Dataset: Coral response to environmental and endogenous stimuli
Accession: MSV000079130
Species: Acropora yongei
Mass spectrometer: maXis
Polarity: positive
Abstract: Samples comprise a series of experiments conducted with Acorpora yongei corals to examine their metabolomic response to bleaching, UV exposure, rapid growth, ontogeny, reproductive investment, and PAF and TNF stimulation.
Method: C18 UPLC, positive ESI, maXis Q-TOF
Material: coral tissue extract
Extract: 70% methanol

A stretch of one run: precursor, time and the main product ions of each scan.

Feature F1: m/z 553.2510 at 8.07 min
#ProductMz | rel. int.
117.964 | 16
137.087 | 11
158.963 | 11
173.078 | 11
177.089 | 10
193.105 | 14
200.957 | 14
216.923 | 12
220.938 | 14
295.150 | 11
327.184 | 12
385.277 | 15
391.891 | 16
417.234 | 11
424.489 | 10
466.869 | 16
492.235 | 11
493.371 | 10
533.290 | 13
543.124 | 11
551.350 | 10
553.256 | 100

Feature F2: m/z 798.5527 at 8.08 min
#ProductMz | rel. int.
184.073 | 100
185.074 | 12
226.959 | 17
227.837 | 12
264.922 | 13
332.947 | 10
382.166 | 11
420.101 | 13
421.187 | 11
421.256 | 11
422.234 | 14
427.253 | 14
462.878 | 11
508.856 | 13
553.230 | 11
553.263 | 12
613.752 | 12
664.266 | 11
781.571 | 10
795.459 | 11
796.558 | 17
798.560 | 26

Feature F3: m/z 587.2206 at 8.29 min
#ProductMz | rel. int.
135.002 | 6
181.080 | 6
200.951 | 5
216.917 | 6
265.878 | 7
268.073 | 7
291.934 | 6
293.047 | 5
378.250 | 6
379.284 | 6
387.287 | 6
405.312 | 5
419.248 | 10
451.273 | 5
501.211 | 6
511.212 | 9
527.206 | 10
527.455 | 5
528.190 | 7
543.235 | 13
585.421 | 5
587.227 | 100

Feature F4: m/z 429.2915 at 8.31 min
#ProductMz | rel. int.
107.084 | 15
123.080 | 18
135.078 | 18
146.980 | 14
158.902 | 16
158.962 | 19
161.029 | 22
178.926 | 17
179.147 | 17
259.196 | 15
261.071 | 16
298.052 | 19
304.252 | 15
333.251 | 13
356.863 | 19
389.309 | 31
397.291 | 19
411.286 | 100
412.288 | 51
413.302 | 15
427.331 | 33
429.291 | 19

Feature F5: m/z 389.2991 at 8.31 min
#ProductMz | rel. int.
91.055 | 11
107.091 | 10
109.064 | 9
119.083 | 9
123.082 | 32
133.099 | 13
135.081 | 10
145.103 | 9
149.097 | 13
151.109 | 11
161.131 | 19
173.130 | 11
177.127 | 24
179.142 | 100
180.141 | 15
181.150 | 10
189.162 | 9
193.159 | 14
221.152 | 10
231.211 | 10
324.242 | 12
333.244 | 11

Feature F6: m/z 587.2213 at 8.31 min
#ProductMz | rel. int.
125.000 | 11
158.967 | 9
185.074 | 12
288.922 | 11
301.204 | 9
398.911 | 11
421.251 | 13
437.174 | 13
452.273 | 9
454.197 | 11
484.222 | 11
496.190 | 10
500.227 | 14
511.212 | 14
511.239 | 13
513.223 | 11
527.202 | 10
528.220 | 12
540.478 | 12
543.219 | 22
543.262 | 11
587.228 | 100

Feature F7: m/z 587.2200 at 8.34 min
#ProductMz | rel. int.
136.005 | 14
198.132 | 15
226.952 | 11
231.928 | 11
244.982 | 15
296.124 | 11
305.241 | 14
317.947 | 12
336.927 | 11
339.360 | 11
385.272 | 11
442.214 | 11
455.236 | 12
475.195 | 11
511.211 | 15
527.205 | 16
529.211 | 14
543.235 | 15
544.241 | 19
549.808 | 11
585.319 | 11
587.227 | 100

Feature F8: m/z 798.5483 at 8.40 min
#ProductMz | rel. int.
127.145 | 5
184.073 | 100
185.076 | 6
186.071 | 18
199.147 | 5
226.948 | 8
288.916 | 5
308.166 | 6
331.220 | 5
458.176 | 5
504.903 | 7
525.834 | 6
612.456 | 5
615.493 | 6
633.436 | 5
637.490 | 5
664.830 | 5
665.235 | 5
741.772 | 6
744.137 | 5
780.549 | 12
796.576 | 5

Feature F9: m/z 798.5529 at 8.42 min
#ProductMz | rel. int.
91.055 | 4
123.045 | 4
124.997 | 5
127.037 | 3
175.151 | 3
184.073 | 100
185.076 | 8
186.074 | 4
200.949 | 3
241.197 | 4
527.903 | 3
780.551 | 5
781.547 | 11

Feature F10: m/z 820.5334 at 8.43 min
#ProductMz | rel. int.
158.962 | 15
226.949 | 11
228.953 | 14
346.885 | 12
350.087 | 11
356.939 | 11
363.302 | 15
418.943 | 12
434.897 | 16
477.159 | 11
478.843 | 14
543.940 | 12
638.484 | 12
639.818 | 11
759.114 | 12
761.470 | 57
762.469 | 20
762.627 | 12
763.488 | 17
812.988 | 12
817.568 | 12
820.545 | 100

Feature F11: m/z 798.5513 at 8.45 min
#ProductMz | rel. int.
66.998 | 4
104.107 | 4
125.002 | 4
145.102 | 5
158.969 | 4
184.073 | 100
185.075 | 11
226.953 | 4
253.158 | 4
257.182 | 4
334.256 | 3
336.932 | 3
360.252 | 3
464.335 | 3
472.899 | 4
575.440 | 3
633.432 | 3
671.890 | 3
747.420 | 3
780.566 | 5
781.530 | 6
781.586 | 5

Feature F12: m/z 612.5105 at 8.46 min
#ProductMz | rel. int.
111.079 | 29
125.018 | 28
177.165 | 26
187.118 | 25
200.950 | 48
211.210 | 22
239.236 | 27
239.272 | 25
247.137 | 31
254.090 | 26
272.319 | 21
293.890 | 26
297.205 | 100
299.222 | 31
401.212 | 20
428.278 | 21
477.151 | 29
544.233 | 21
544.359 | 26
553.451 | 36
578.456 | 22
609.372 | 24

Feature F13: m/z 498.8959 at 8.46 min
#ProductMz | rel. int.
158.963 | 16
189.010 | 17
226.952 | 100
227.964 | 14
233.034 | 15
255.077 | 12
257.943 | 15
260.927 | 14
288.930 | 14
294.928 | 12
294.952 | 12
313.151 | 10
381.050 | 12
429.263 | 10
434.325 | 14
443.296 | 15
451.289 | 11
461.804 | 14
473.320 | 13
495.840 | 17
496.341 | 18
497.379 | 11

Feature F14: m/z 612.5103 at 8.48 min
#ProductMz | rel. int.
117.075 | 92
158.963 | 86
167.106 | 62
171.079 | 59
171.118 | 75
195.177 | 73
200.952 | 79
252.127 | 75
283.211 | 63
293.123 | 68
297.208 | 59
298.909 | 56
328.229 | 72
337.919 | 61
338.926 | 62
350.136 | 56
359.248 | 65
432.212 | 62
475.311 | 92
576.367 | 69
609.388 | 100
610.511 | 76

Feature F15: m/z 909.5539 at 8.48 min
#ProductMz | rel. int.
158.960 | 18
200.952 | 19
226.956 | 16
243.937 | 16
265.966 | 16
294.938 | 17
346.993 | 13
356.905 | 15
362.905 | 15
430.918 | 17
498.910 | 19
501.245 | 20
566.888 | 21
576.463 | 21
577.309 | 14
702.828 | 17
748.825 | 16
770.856 | 17
821.523 | 14
839.786 | 14
851.505 | 16
909.566 | 100

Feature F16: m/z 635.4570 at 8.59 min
#ProductMz | rel. int.
70.001 | 16
107.091 | 18
149.133 | 13
158.961 | 18
173.134 | 16
175.149 | 15
181.094 | 13
187.145 | 14
189.165 | 13
200.151 | 13
226.949 | 100
267.202 | 18
286.226 | 14
294.941 | 14
297.195 | 15
333.243 | 35
360.248 | 14
369.898 | 14
372.909 | 13
485.327 | 13
511.346 | 20
543.410 | 14

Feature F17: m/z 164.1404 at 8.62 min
#ProductMz | rel. int.
86.936 | 11
108.067 | 17
118.074 | 12
120.081 | 5
121.080 | 9
133.074 | 11
134.095 | 70
135.103 | 100
136.100 | 18
148.109 | 17
149.119 | 16
150.125 | 18
151.870 | 14
164.143 | 30

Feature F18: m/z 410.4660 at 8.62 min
#ProductMz | rel. int.
121.097 | 55
179.072 | 67
184.073 | 68
186.223 | 92
197.085 | 83
203.183 | 86
216.931 | 70
231.211 | 71
242.763 | 38
261.151 | 89
311.153 | 55
311.290 | 100
407.791 | 44

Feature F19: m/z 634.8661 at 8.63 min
#ProductMz | rel. int.
124.955 | 10
146.105 | 12
149.094 | 14
158.962 | 18
159.970 | 14
161.090 | 12
162.134 | 9
226.950 | 100
227.954 | 15
228.947 | 11
233.100 | 11
235.134 | 10
294.948 | 13
322.881 | 13
335.256 | 9
351.914 | 11
353.110 | 10
362.928 | 11
363.924 | 11
410.480 | 14
433.172 | 14
575.291 | 15

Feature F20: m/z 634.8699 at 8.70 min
#ProductMz | rel. int.
90.977 | 17
158.960 | 32
193.086 | 11
226.950 | 100
227.955 | 14
228.959 | 25
251.164 | 13
265.145 | 11
289.150 | 15
293.890 | 10
294.946 | 16
318.140 | 13
323.003 | 14
323.225 | 17
357.161 | 12
362.921 | 22
405.268 | 13
416.836 | 15
430.928 | 13
436.874 | 10
569.307 | 10
632.420 | 15

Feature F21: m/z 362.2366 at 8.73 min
#ProductMz | rel. int.
90.981 | 11
121.029 | 12
121.099 | 10
149.024 | 12
150.031 | 10
158.963 | 23
179.148 | 9
200.949 | 10
226.946 | 13
230.059 | 19
231.060 | 7
250.184 | 9
279.193 | 11
305.127 | 7
307.234 | 6
360.108 | 9
360.267 | 6
360.357 | 4
362.241 | 100

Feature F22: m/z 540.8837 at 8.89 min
#ProductMz | rel. int.
165.052 | 15
179.043 | 14
200.951 | 100
222.931 | 11
226.951 | 30
227.954 | 10
265.965 | 16
293.173 | 12
310.932 | 5
311.150 | 7
336.931 | 26
338.171 | 6
353.267 | 14
378.901 | 10
403.275 | 12
427.314 | 13
539.271 | 7
539.336 | 18

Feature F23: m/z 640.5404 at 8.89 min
#ProductMz | rel. int.
125.093 | 25
144.102 | 28
151.150 | 33
174.963 | 23
177.161 | 51
191.064 | 34
195.171 | 31
216.937 | 24
226.947 | 52
267.274 | 26
269.270 | 24
297.202 | 100
298.206 | 25
310.964 | 24
340.172 | 31
409.280 | 27
423.018 | 27
457.226 | 33
498.311 | 24
638.319 | 26
638.520 | 39
638.566 | 26

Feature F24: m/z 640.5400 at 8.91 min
#ProductMz | rel. int.
171.066 | 32
177.162 | 55
178.165 | 30
186.965 | 31
195.173 | 71
226.951 | 45
239.965 | 29
252.876 | 32
267.267 | 35
285.919 | 34
297.209 | 100
298.207 | 85
300.211 | 36
317.213 | 36
336.915 | 36
374.081 | 26
437.186 | 35
459.100 | 31
480.669 | 31
569.530 | 27
581.499 | 31
638.536 | 55

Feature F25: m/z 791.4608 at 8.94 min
#ProductMz | rel. int.
200.950 | 8
212.142 | 10
226.950 | 10
311.016 | 9
312.914 | 7
333.909 | 12
342.068 | 8
379.094 | 10
400.877 | 10
430.909 | 8
464.266 | 9
495.296 | 8
515.262 | 19
517.291 | 11
518.291 | 15
519.178 | 8
538.366 | 9
547.063 | 9
560.876 | 10
604.478 | 7
608.910 | 7
791.467 | 100

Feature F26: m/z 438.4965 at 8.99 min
#ProductMz | rel. int.
109.031 | 12
214.255 | 5
237.106 | 5
240.909 | 7
242.280 | 9
244.288 | 8
270.319 | 7
301.208 | 5
309.162 | 5
309.190 | 9
311.086 | 6
314.236 | 5
363.298 | 8
369.163 | 5
376.263 | 10
438.502 | 100

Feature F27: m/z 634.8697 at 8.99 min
#ProductMz | rel. int.
124.049 | 13
148.953 | 10
200.950 | 20
226.949 | 100
227.948 | 17
240.088 | 12
257.284 | 10
294.929 | 17
329.249 | 16
337.940 | 12
338.185 | 12
362.915 | 14
375.256 | 13
386.148 | 13
389.240 | 12
417.290 | 11
430.851 | 15
430.905 | 10
453.192 | 12
575.281 | 10
592.589 | 12
633.151 | 52

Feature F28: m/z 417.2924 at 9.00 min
#ProductMz | rel. int.
129.993 | 5
149.131 | 7
150.121 | 11
160.114 | 7
165.141 | 5
174.908 | 6
217.049 | 8
235.092 | 7
261.123 | 5
334.277 | 6
339.174 | 6
345.278 | 5
349.172 | 7
361.155 | 7
363.293 | 16
364.287 | 10
385.271 | 100
386.276 | 27
387.278 | 14
387.734 | 5
415.289 | 6
417.295 | 56

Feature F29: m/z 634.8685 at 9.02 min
#ProductMz | rel. int.
110.100 | 8
135.002 | 11
158.966 | 28
162.949 | 15
216.923 | 13
226.950 | 100
239.198 | 9
266.138 | 9
294.930 | 26
297.922 | 8
305.141 | 10
362.926 | 9
363.933 | 9
366.355 | 9
438.507 | 11
453.180 | 12
518.173 | 9
561.452 | 13
568.277 | 9
592.812 | 9
631.920 | 13
633.148 | 21

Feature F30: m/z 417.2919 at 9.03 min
#ProductMz | rel. int.
149.140 | 10
150.129 | 14
165.095 | 14
175.118 | 23
179.144 | 14
181.831 | 10
214.981 | 7
225.112 | 8
321.207 | 13
349.273 | 9
363.291 | 39
364.292 | 23
365.300 | 14
371.216 | 11
385.271 | 100
386.273 | 59
387.287 | 13
413.219 | 9
415.285 | 16

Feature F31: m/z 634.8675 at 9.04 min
#ProductMz | rel. int.
90.977 | 11
158.964 | 16
200.957 | 15
209.116 | 11
226.951 | 100
227.955 | 11
228.953 | 12
231.048 | 12
270.974 | 10
281.893 | 8
294.938 | 16
354.158 | 11
355.253 | 11
365.228 | 14
404.932 | 9
420.999 | 10
438.499 | 11
452.189 | 11
587.417 | 9
598.403 | 8
631.439 | 10
633.149 | 26

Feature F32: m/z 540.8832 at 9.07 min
#ProductMz | rel. int.
129.984 | 11
181.097 | 9
184.884 | 7
200.953 | 100
202.943 | 8
216.917 | 11
252.879 | 8
256.206 | 7
270.984 | 8
306.899 | 6
309.842 | 7
311.185 | 4
316.144 | 11
336.928 | 7
405.364 | 7
446.894 | 9
497.259 | 7
520.799 | 10
537.295 | 9

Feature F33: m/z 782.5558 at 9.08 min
#ProductMz | rel. int.
158.968 | 4
168.881 | 4
184.073 | 100
185.077 | 5
198.191 | 4
200.949 | 4
276.930 | 4
306.898 | 4
329.250 | 4
378.922 | 4
379.932 | 4
440.894 | 4
443.866 | 3
482.361 | 5
505.870 | 4
557.879 | 5
599.864 | 4
764.560 | 18
765.356 | 4
765.559 | 11
779.581 | 5
782.560 | 5

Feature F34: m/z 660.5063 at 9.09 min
#ProductMz | rel. int.
105.068 | 16
216.926 | 11
226.950 | 11
239.965 | 10
245.227 | 20
262.252 | 39
263.254 | 35
278.236 | 11
304.971 | 14
319.903 | 12
343.218 | 14
493.468 | 18
498.405 | 11
500.487 | 42
501.488 | 15
518.494 | 100
519.342 | 11
519.496 | 44
520.500 | 16
598.465 | 11
599.474 | 15
641.502 | 11

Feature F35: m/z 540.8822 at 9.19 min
#ProductMz | rel. int.
129.988 | 11
158.961 | 13
173.078 | 11
200.953 | 100
226.953 | 10
233.039 | 12
242.937 | 13
268.930 | 18
271.279 | 14
271.984 | 14
280.891 | 9
293.071 | 12
322.120 | 15
335.180 | 10
336.928 | 15
376.939 | 10
393.298 | 5
467.729 | 16
472.332 | 16
496.305 | 12
497.289 | 11
539.285 | 8

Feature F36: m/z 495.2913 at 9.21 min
#ProductMz | rel. int.
158.965 | 13
200.949 | 6
224.942 | 4
226.946 | 9
227.054 | 6
260.859 | 4
264.924 | 7
288.933 | 6
289.931 | 5
296.262 | 4
301.204 | 7
333.164 | 6
338.815 | 6
357.153 | 4
361.309 | 4
380.894 | 5
382.901 | 4
393.306 | 6
455.313 | 7
487.956 | 4
490.474 | 4
495.298 | 100

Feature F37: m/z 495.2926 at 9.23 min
#ProductMz | rel. int.
123.041 | 8
152.823 | 10
154.983 | 11
158.965 | 14
176.964 | 6
200.953 | 10
226.949 | 19
228.183 | 5
235.131 | 10
294.931 | 10
357.152 | 10
358.151 | 11
362.279 | 8
365.186 | 8
389.248 | 9
454.020 | 7
489.092 | 4
495.298 | 100

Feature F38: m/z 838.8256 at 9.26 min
#ProductMz | rel. int.
184.072 | 17
208.132 | 17
226.951 | 43
227.955 | 20
237.110 | 16
336.939 | 18
354.900 | 18
362.931 | 81
364.840 | 20
413.887 | 19
430.914 | 100
430.969 | 16
431.911 | 26
434.714 | 20
435.320 | 15
443.329 | 18
498.900 | 30
566.911 | 46
627.385 | 17
634.857 | 31
703.500 | 16
778.587 | 17

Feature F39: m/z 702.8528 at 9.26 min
#ProductMz | rel. int.
158.964 | 29
207.092 | 11
226.951 | 100
227.952 | 14
228.959 | 13
229.016 | 12
237.110 | 15
294.939 | 16
336.913 | 12
359.900 | 15
362.925 | 43
378.905 | 12
393.283 | 23
425.872 | 14
430.917 | 16
446.911 | 17
462.870 | 12
497.259 | 14
556.882 | 14
573.474 | 13
608.851 | 12
700.608 | 14

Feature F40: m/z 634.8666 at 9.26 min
#ProductMz | rel. int.
158.964 | 40
173.081 | 18
189.154 | 14
213.112 | 16
226.954 | 100
227.951 | 18
227.973 | 12
253.192 | 15
263.133 | 15
293.201 | 12
294.936 | 15
307.203 | 14
363.921 | 12
364.874 | 10
367.140 | 11
368.861 | 12
430.901 | 10
458.990 | 19
497.335 | 13
498.902 | 13
519.306 | 14
631.399 | 10

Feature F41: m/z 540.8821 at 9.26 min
#ProductMz | rel. int.
129.989 | 20
132.961 | 13
132.984 | 12
133.982 | 10
149.135 | 14
158.961 | 18
171.060 | 15
174.962 | 21
197.975 | 13
200.859 | 19
200.953 | 100
201.954 | 10
205.089 | 11
226.950 | 27
279.152 | 14
309.184 | 14
336.928 | 9
496.363 | 10
508.299 | 15
527.506 | 11
539.271 | 12
539.323 | 11

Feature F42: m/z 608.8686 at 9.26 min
#ProductMz | rel. int.
174.952 | 9
200.951 | 100
226.952 | 39
230.256 | 15
239.968 | 12
242.937 | 9
265.962 | 11
268.947 | 12
271.148 | 9
277.178 | 8
283.194 | 13
309.205 | 15
332.914 | 11
336.927 | 27
347.174 | 9
379.285 | 9
430.897 | 12
465.223 | 12
576.868 | 9
606.384 | 10
606.879 | 10
607.349 | 11

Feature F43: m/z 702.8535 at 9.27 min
#ProductMz | rel. int.
134.998 | 9
158.964 | 33
159.965 | 7
216.914 | 8
226.950 | 100
227.964 | 7
242.925 | 7
255.942 | 13
294.876 | 11
294.939 | 20
295.940 | 10
336.939 | 14
360.916 | 7
362.927 | 16
363.147 | 8
363.291 | 8
369.894 | 8
372.905 | 9
403.020 | 10
430.907 | 10
430.967 | 7
572.850 | 8

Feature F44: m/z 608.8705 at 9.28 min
#ProductMz | rel. int.
90.975 | 13
135.005 | 10
158.962 | 15
200.951 | 100
201.962 | 16
226.949 | 27
243.947 | 12
265.171 | 11
265.960 | 17
268.934 | 13
271.938 | 10
294.935 | 11
311.944 | 14
336.926 | 21
350.188 | 14
377.256 | 13
381.287 | 12
404.908 | 12
453.392 | 11
474.277 | 13
547.427 | 11
606.384 | 11

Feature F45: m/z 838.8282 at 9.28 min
#ProductMz | rel. int.
158.957 | 13
181.091 | 17
226.950 | 30
294.935 | 17
362.932 | 24
393.283 | 11
430.909 | 65
431.864 | 15
431.918 | 23
479.222 | 13
500.918 | 14
566.882 | 100
567.903 | 14
634.861 | 25
634.877 | 11
634.900 | 24
636.851 | 11
702.852 | 22
761.836 | 13
792.196 | 13
799.224 | 12
835.472 | 12

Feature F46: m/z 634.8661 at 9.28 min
#ProductMz | rel. int.
119.086 | 8
135.007 | 7
143.086 | 13
158.962 | 20
163.145 | 7
171.112 | 7
175.148 | 7
187.145 | 8
226.951 | 100
294.945 | 10
296.889 | 7
298.916 | 8
327.238 | 8
331.058 | 9
333.240 | 7
345.149 | 7
362.937 | 19
363.944 | 7
373.270 | 7
431.918 | 9
494.330 | 7
526.400 | 7

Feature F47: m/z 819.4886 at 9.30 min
#ProductMz | rel. int.
100.960 | 12
158.968 | 14
185.047 | 7
226.946 | 8
258.899 | 8
266.170 | 7
342.886 | 8
414.855 | 9
430.909 | 9
439.224 | 8
452.502 | 9
517.281 | 7
517.317 | 9
543.288 | 7
544.288 | 7
588.865 | 8
592.846 | 7
593.035 | 8
748.530 | 10
761.457 | 7
817.480 | 13
819.499 | 100

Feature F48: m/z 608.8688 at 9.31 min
#ProductMz | rel. int.
90.981 | 9
113.884 | 10
129.986 | 11
158.967 | 27
200.952 | 100
202.962 | 11
217.116 | 11
226.950 | 12
258.140 | 11
258.192 | 12
271.977 | 9
273.091 | 12
297.174 | 10
310.918 | 9
336.925 | 11
337.940 | 10
383.209 | 13
394.278 | 10
434.901 | 9
466.847 | 9
550.756 | 9
576.309 | 11

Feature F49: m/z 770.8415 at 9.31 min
#ProductMz | rel. int.
158.964 | 18
226.950 | 100
259.912 | 16
294.932 | 22
360.232 | 12
362.927 | 62
363.923 | 13
366.911 | 11
393.283 | 16
394.298 | 12
407.314 | 15
413.263 | 14
413.867 | 12
416.880 | 16
430.919 | 84
446.890 | 11
492.292 | 19
498.902 | 12
499.894 | 12
524.853 | 14
526.838 | 12
768.557 | 15

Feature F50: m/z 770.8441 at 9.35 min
#ProductMz | rel. int.
158.968 | 23
219.185 | 19
226.742 | 16
226.951 | 100
229.999 | 15
294.937 | 43
336.916 | 21
362.923 | 81
378.331 | 17
381.232 | 22
394.321 | 15
401.223 | 17
413.263 | 24
430.855 | 15
430.917 | 60
431.907 | 15
479.849 | 23
503.317 | 15
574.833 | 22
575.210 | 15
634.870 | 18
670.125 | 15

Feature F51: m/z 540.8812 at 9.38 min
#ProductMz | rel. int.
158.975 | 19
159.967 | 10
161.021 | 9
165.092 | 13
173.085 | 11
191.102 | 11
200.951 | 100
203.146 | 9
233.188 | 11
243.939 | 12
265.109 | 15
266.914 | 9
304.908 | 14
311.926 | 10
317.160 | 12
374.204 | 11
393.302 | 9
418.857 | 9
451.258 | 12
484.257 | 9
538.587 | 11
539.275 | 16

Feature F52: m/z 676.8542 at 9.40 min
#ProductMz | rel. int.
158.966 | 17
200.952 | 100
201.965 | 9
226.949 | 59
240.971 | 9
244.923 | 10
336.926 | 62
362.930 | 26
372.351 | 10
376.935 | 10
394.297 | 11
399.224 | 14
402.260 | 11
404.912 | 26
409.263 | 9
487.404 | 10
498.909 | 12
518.529 | 9
533.505 | 13
544.863 | 10
613.894 | 9
615.359 | 13

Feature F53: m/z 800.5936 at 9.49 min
#ProductMz | rel. int.
104.108 | 27
158.961 | 26
184.070 | 25
200.949 | 53
226.949 | 100
242.927 | 25
251.122 | 27
294.940 | 33
326.919 | 34
336.938 | 29
352.920 | 30
362.928 | 45
392.925 | 26
395.900 | 24
404.903 | 24
441.299 | 23
466.525 | 26
541.854 | 25
550.873 | 30
694.873 | 25
733.572 | 29
745.489 | 28

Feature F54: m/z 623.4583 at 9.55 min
#ProductMz | rel. int.
174.963 | 37
200.954 | 100
218.950 | 27
221.113 | 25
226.952 | 94
254.098 | 30
270.984 | 27
280.891 | 25
285.936 | 30
329.245 | 29
335.220 | 31
336.926 | 25
337.936 | 38
385.225 | 31
404.908 | 25
449.244 | 28
472.899 | 25
553.028 | 28
560.490 | 31
620.420 | 29
620.906 | 28
623.457 | 47

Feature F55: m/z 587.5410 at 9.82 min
#ProductMz | rel. int.
158.963 | 14
200.948 | 14
226.953 | 26
226.980 | 15
227.951 | 11
242.918 | 11
249.158 | 11
314.977 | 11
336.920 | 18
338.939 | 11
401.941 | 12
404.903 | 12
430.913 | 13
435.059 | 11
447.377 | 10
472.914 | 12
521.153 | 12
540.890 | 20
554.372 | 12
585.470 | 14
585.860 | 11
587.546 | 100

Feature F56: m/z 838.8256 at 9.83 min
#ProductMz | rel. int.
200.948 | 11
226.950 | 84
250.117 | 11
294.936 | 35
349.209 | 13
362.928 | 100
367.132 | 11
403.283 | 12
420.886 | 13
430.914 | 99
431.915 | 36
447.879 | 14
455.301 | 11
498.380 | 10
498.899 | 50
499.911 | 15
515.889 | 10
522.840 | 14
566.900 | 26
634.882 | 13
812.857 | 13
817.875 | 11

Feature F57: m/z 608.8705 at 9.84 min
#ProductMz | rel. int.
158.963 | 13
200.952 | 100
221.970 | 13
226.953 | 20
227.015 | 10
228.956 | 13
261.135 | 14
265.957 | 10
268.939 | 12
269.940 | 10
270.974 | 10
336.926 | 55
336.997 | 15
337.930 | 20
362.944 | 12
404.915 | 50
405.913 | 11
472.892 | 14
474.937 | 10
503.308 | 11
606.280 | 12
606.545 | 14

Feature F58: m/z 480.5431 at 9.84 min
#ProductMz | rel. int.
140.961 | 73
185.098 | 48
198.163 | 100
216.923 | 63
218.912 | 56
242.280 | 67
243.278 | 68
275.157 | 49
307.150 | 56
350.963 | 68
352.262 | 51
374.247 | 60
407.824 | 88
411.183 | 60
423.186 | 77
437.257 | 66
441.307 | 59
461.244 | 74
475.417 | 59
477.250 | 60
478.246 | 74
478.277 | 53

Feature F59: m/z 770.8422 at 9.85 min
#ProductMz | rel. int.
158.965 | 23
200.955 | 10
203.153 | 7
226.950 | 100
227.955 | 9
231.160 | 7
294.940 | 20
332.918 | 8
362.928 | 71
362.974 | 9
363.925 | 10
364.927 | 16
428.826 | 7
430.919 | 57
441.258 | 8
498.895 | 11
514.871 | 7
566.890 | 10
568.875 | 9
621.894 | 7
649.409 | 8
702.870 | 9

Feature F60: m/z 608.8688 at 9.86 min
#ProductMz | rel. int.
129.986 | 13
135.000 | 17
158.963 | 14
200.952 | 100
201.956 | 26
226.951 | 40
227.954 | 20
242.925 | 17
266.212 | 16
268.940 | 27
268.963 | 14
269.940 | 16
270.981 | 32
272.973 | 17
298.916 | 14
309.905 | 16
310.932 | 15
336.930 | 22
404.911 | 31
405.922 | 17
514.907 | 14
514.948 | 17

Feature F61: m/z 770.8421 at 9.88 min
#ProductMz | rel. int.
135.002 | 5
158.966 | 13
200.954 | 5
226.950 | 100
227.956 | 14
291.150 | 5
294.943 | 19
310.925 | 5
345.230 | 5
362.926 | 46
363.921 | 8
387.052 | 5
422.887 | 6
430.916 | 37
432.915 | 7
498.840 | 6
498.904 | 16
569.464 | 6
634.855 | 5
635.863 | 7
702.875 | 6
767.609 | 5

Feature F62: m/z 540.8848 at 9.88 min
#ProductMz | rel. int.
90.983 | 13
130.984 | 11
135.003 | 10
156.033 | 8
158.963 | 15
180.963 | 9
197.980 | 12
198.959 | 10
200.951 | 100
226.946 | 11
227.183 | 11
232.096 | 8
237.141 | 9
238.903 | 8
242.925 | 10
265.959 | 7
268.944 | 8
309.131 | 11
327.911 | 9
359.870 | 8
511.287 | 8
539.286 | 12

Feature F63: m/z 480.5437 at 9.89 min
#ProductMz | rel. int.
141.960 | 77
158.968 | 87
165.085 | 75
167.067 | 100
226.949 | 77
242.289 | 93
252.879 | 56
257.297 | 92
279.186 | 69
280.105 | 61
300.063 | 51
343.211 | 77
344.229 | 54
351.971 | 61
378.270 | 56
388.848 | 75
409.293 | 75
419.249 | 48
448.755 | 64
473.891 | 61
478.360 | 64
478.543 | 85
